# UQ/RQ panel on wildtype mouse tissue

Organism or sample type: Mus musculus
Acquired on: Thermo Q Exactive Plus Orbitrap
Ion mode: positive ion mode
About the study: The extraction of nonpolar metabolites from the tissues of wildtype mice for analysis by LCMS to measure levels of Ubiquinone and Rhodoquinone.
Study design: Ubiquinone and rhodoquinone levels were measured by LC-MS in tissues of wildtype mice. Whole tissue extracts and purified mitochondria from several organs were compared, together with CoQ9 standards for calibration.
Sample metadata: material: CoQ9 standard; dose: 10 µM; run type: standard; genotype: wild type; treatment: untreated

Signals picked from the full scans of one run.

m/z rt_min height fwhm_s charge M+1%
816.6 8.53 7.5e3 7 - -
628.5 8.54 2.3e4 2 - -
854.6 8.54 9.6e3 11 - -
698.8 8.54 8.8e3 1 - -
613.6 8.54 1.1e4 1 - -
659.5 8.54 1.0e4 3 - -
667.5 8.54 7.4e3 6 - -
668.6 8.54 2.7e4 1 - -
780.6 8.54 8.0e3 12 - -
696.6 8.55 2.2e4 1 - -
644.5 8.55 2.1e4 3 - -
643.5 8.55 7.3e3 2 - -
773.6 8.55 1.3e4 2 - -
613.6 8.56 1.4e4 2 - -
639.6 8.56 9.3e3 2 - -
698.8 8.56 8.9e3 1 - -
659.5 8.56 1.0e4 1 - -
877.7 8.56 7.7e3 4 - -
852.7 8.56 7.3e3 3 - -
610.6 8.56 1.5e4 3 - -
643.5 8.56 9.6e3 2 - -
829.5 8.56 8.5e3 2 - -
730.6 8.57 1.2e4 5 - -
700.5 8.57 8.0e3 5 - -
687.5 8.57 7.6e3 2 - -
668.6 8.57 2.8e4 1 - -
662.7 8.57 9.8e3 1 - -
667.6 8.57 7.8e3 7 - -
698.8 8.57 1.4e4 1 - -
631.6 8.57 1.3e4 5 - -
682.8 8.57 1.2e4 1 - -
900.7 8.57 1.1e4 9 - -
744.6 8.57 8.6e3 3 - -
831.6 8.57 8.2e3 1 - -
743.6 8.57 7.2e3 2 - -
964.7 8.57 7.2e3 1 - -
822.6 8.57 7.0e3 2 - -
696.6 8.57 2.0e4 1 - -
787.6 8.57 1.5e4 11 - -
771.6 8.57 8.9e3 3 - -
